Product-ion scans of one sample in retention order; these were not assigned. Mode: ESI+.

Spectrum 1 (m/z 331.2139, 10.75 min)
          mz       Height
=========================
      74.884           10
     117.066           86
     119.091           84
     149.130          100
     175.069           90
     186.888           12
     211.201           35
     290.155           82
     291.182           51

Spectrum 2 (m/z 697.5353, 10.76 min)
          mz       Height
=========================
     163.109           35
     184.068           43
     226.948           86
     294.945           40
     301.050           37
     338.971           34
     355.054           34
     514.460          100
     529.422           45
     638.456           33
     695.331           34
     695.548           34
     695.611           95
     697.542           77

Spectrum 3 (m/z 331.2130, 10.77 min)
          mz       Height
=========================
      49.025           18
     106.087           18
     121.098           25
     123.033           30
     149.065           22
     236.223           27
     263.127           26
     267.844           26
     269.264           23
     270.977           28
     284.053           20
     290.240           22
     329.179           19
     331.209          100

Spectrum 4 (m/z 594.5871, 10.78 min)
          mz       Height
=========================
      90.979           35
     177.129           37
     248.189           41
     278.176           37
     283.264          100
     295.169           38
     320.242           42
     338.343           87
     376.214           41
     395.222           37
     414.878           37
     431.224           37
     491.259           38
     507.378           39

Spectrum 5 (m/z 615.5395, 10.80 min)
          mz       Height
=========================
     137.006           38
     207.098           33
     221.122           35
     311.297           38
     320.235           38
     363.208           34
     461.397           33
     516.434           34
     527.432           33
     612.418           37
     612.594           72
     613.521          100
     613.584           85
     613.656           35

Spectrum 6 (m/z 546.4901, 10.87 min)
          mz       Height
=========================
     125.100           61
     137.132           60
     207.129           60
     321.211           60
     347.221           65
     432.849           70
     487.266           70
     487.415           78
     513.331           69
     527.448           70
     528.465           85
     543.492          100
     544.436           75
     544.491           84

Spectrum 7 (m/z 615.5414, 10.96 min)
          mz       Height
=========================
     226.955           52
     328.315           39
     345.053           32
     345.242           34
     348.152           34
     391.265           35
     415.291           50
     459.413           38
     516.407           34
     517.454           38
     612.594           59
     613.399           37
     613.521          100
     613.577           59

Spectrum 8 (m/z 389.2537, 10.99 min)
          mz       Height
=========================
     111.046           12
     125.030           14
     149.028           13
     179.093           12
     249.142           12
     277.141           15
     277.189           16
     301.136           12
     307.187           13
     347.181           13
     367.095           17
     372.252           13
     387.231           25
     389.249          100

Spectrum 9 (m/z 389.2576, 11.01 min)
          mz       Height
=========================
     121.977           51
     178.989          100
     245.044           52
     262.118           52
     265.130           52
     323.188           51
     331.201           62
     332.241           51
     341.201           59
     342.054           54
     342.315           54
     387.206           75
     387.234           73
     387.245           58

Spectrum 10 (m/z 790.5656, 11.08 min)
          mz       Height
=========================
     226.952           21
     253.099           11
     312.989           13
     430.909           18
     436.342           13
     445.352           13
     447.894           18
     660.470           11
     723.527           12
     787.521           22
     787.586           14
     788.565           12
     788.606           11
     790.564          100

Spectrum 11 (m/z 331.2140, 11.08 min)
          mz       Height
=========================
     151.865           22
     177.068           40
     184.835           42
     189.131           20
     199.123           46
     219.098           30
     223.087           38
     231.852           30
     234.037           31
     234.192           38
     241.110           22
     290.155           36
     315.191           36
     331.212          100

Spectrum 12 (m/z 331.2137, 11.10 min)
          mz       Height
=========================
     161.054           81
     173.109          100
     191.061           79
     225.756           93
     242.205           17
     259.184           74
     271.111           86
     322.006           14
     328.172           59
     329.148           98
     329.185           62

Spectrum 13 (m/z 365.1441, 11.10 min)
          mz       Height
=========================
      90.977           39
     122.095           37
     123.043           39
     158.966          100
     179.106           53
     207.756           44
     222.116           56
     226.964           61
     249.195           48
     253.065           39
     305.162           48
     341.172           54
     345.149           56
     363.173           74

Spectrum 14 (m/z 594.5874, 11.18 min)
          mz       Height
=========================
     151.997           19
     191.067           15
     226.950           17
     251.133           26
     277.136           17
     283.265           39
     284.265           18
     338.167           16
     338.338           51
     352.889           14
     372.271           14
     399.214           14
     475.652           14
     594.581          100

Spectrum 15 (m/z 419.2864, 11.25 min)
          mz       Height
=========================
     104.909           57
     151.084           80
     165.081           61
     193.084           81
     209.078           63
     263.166           62
     291.122           62
     302.141           65
     321.147           57
     357.314           72
     359.221           93
     361.191           59
     417.250          100
     417.291           58

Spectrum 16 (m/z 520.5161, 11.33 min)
          mz       Height
=========================
     123.043           20
     137.143           22
     221.078           21
     252.271           38
     262.115           21
     264.266          100
     319.182           19
     321.795           21
     349.236           21
     393.189           22
     442.319           20
     517.365           26
     517.408           37
     517.496           22

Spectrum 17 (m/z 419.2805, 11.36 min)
          mz       Height
=========================
     123.042           52
     133.066           49
     165.053           47
     190.059           52
     259.206           53
     279.162           48
     303.217           55
     311.180           52
     317.104           47
     357.329           55
     359.209           51
     361.172           48
     417.254           73
     417.297          100

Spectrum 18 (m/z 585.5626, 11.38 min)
          mz       Height
=========================
     106.947           30
     158.969           49
     209.117           34
     226.952           88
     241.138           32
     263.169           33
     264.276           33
     311.057           30
     336.221           35
     362.924           42
     375.177           32
     460.283           36
     583.324           35
     583.541          100

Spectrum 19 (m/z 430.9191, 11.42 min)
          mz       Height
=========================
     117.982            6
     158.963           60
     165.840            7
     226.950          100
     227.078            6
     227.963            7
     239.163            6
     249.189            6
     261.121            8
     277.140            6
     331.173            6
     365.256            6
     429.246           11
     429.285            8

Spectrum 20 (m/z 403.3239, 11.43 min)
          mz       Height
=========================
      68.901           70
     135.001          100
     158.966           60
     165.086           52
     179.058           52
     193.078           57
     205.153           52
     235.130           47
     277.211           47
     305.252           55
     337.220           51
     343.183           53
     345.181           57
     401.211           48

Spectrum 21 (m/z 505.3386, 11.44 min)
          mz       Height
=========================
     123.123           17
     139.040           15
     247.087           15
     258.886           15
     263.071           18
     301.249           15
     334.247           15
     401.233           15
     405.362           15
     418.262           15
     449.258           15
     503.294           19
     503.388           23
     505.339          100

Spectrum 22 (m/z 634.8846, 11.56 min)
          mz       Height
=========================
     135.077            4
     158.962           13
     222.841            3
     226.952          100
     294.938            6
     302.097            3
     321.196            4
     353.187            4
     362.926           13
     430.909            6
     497.250            4
     498.910            4
     520.542            4
     598.889            6

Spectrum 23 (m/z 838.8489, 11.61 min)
          mz       Height
=========================
     158.966           23
     173.075           52
     174.128           21
     175.124           29
     178.086           19
     226.951           90
     270.978           20
     291.084           16
     294.739           16
     362.929           79
     406.952           20
     430.915          100
     434.961           16
     498.918           19

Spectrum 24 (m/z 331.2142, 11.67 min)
          mz       Height
=========================
     193.084           38
     209.879           37
     252.767           26
     255.131           46
     261.243           35
     265.107           28
     289.079           40
     328.038           13
     331.210          100

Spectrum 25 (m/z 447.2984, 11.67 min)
          mz       Height
=========================
     136.116           45
     158.967           57
     207.123           50
     221.114           65
     232.870           52
     285.096           45
     309.152           45
     324.916           45
     385.316           46
     391.260           66
     445.255           46
     445.260           98
     445.324           88
     445.358          100

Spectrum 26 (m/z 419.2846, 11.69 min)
          mz       Height
=========================
     146.979           68
     163.074           43
     193.083           38
     228.970           37
     281.132           44
     283.032           36
     291.155           48
     291.226           37
     293.170           38
     321.236           37
     362.238           37
     417.257           41
     417.293          100
     417.346           58

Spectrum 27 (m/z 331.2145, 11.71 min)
          mz       Height
=========================
     208.757           48
     235.094           60
     240.016           56
     240.272          100
     257.018           31
     263.111           77
     263.133           52

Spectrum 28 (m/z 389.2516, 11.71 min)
          mz       Height
=========================
     113.059           25
     123.044           31
     147.982           25
     149.028           25
     220.068           27
     251.082           33
     270.127           25
     299.781           32
     313.214           31
     339.210           36
     374.219           40
     387.230           44
     387.315           30
     389.250          100

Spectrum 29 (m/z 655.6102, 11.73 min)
          mz       Height
=========================
     130.165           32
     159.976           30
     172.017           31
     226.951           75
     237.151           34
     304.198           28
     319.211           32
     361.286           29
     522.299           29
     597.591           29
     652.458           50
     653.456           42
     653.519           47
     653.576          100

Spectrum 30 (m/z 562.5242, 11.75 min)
          mz       Height
=========================
     122.087           17
     135.000           17
     158.961           33
     205.119           20
     219.099           17
     226.953           99
     472.414           17
     559.395           20
     559.449           26
     559.487           24
     559.499           23
     560.377           25
     560.517           25
     562.521          100

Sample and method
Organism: Homo sapiens
MS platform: maXis
Preparation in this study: UPLC separation with high-resolution qTOF MS on a Bruker maXis.
Material: sputum
Method: UPLC, Bruker maXis
Clinical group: cystic fibrosis
Dataset: UPLC May 2014 CF Sputum
MassIVE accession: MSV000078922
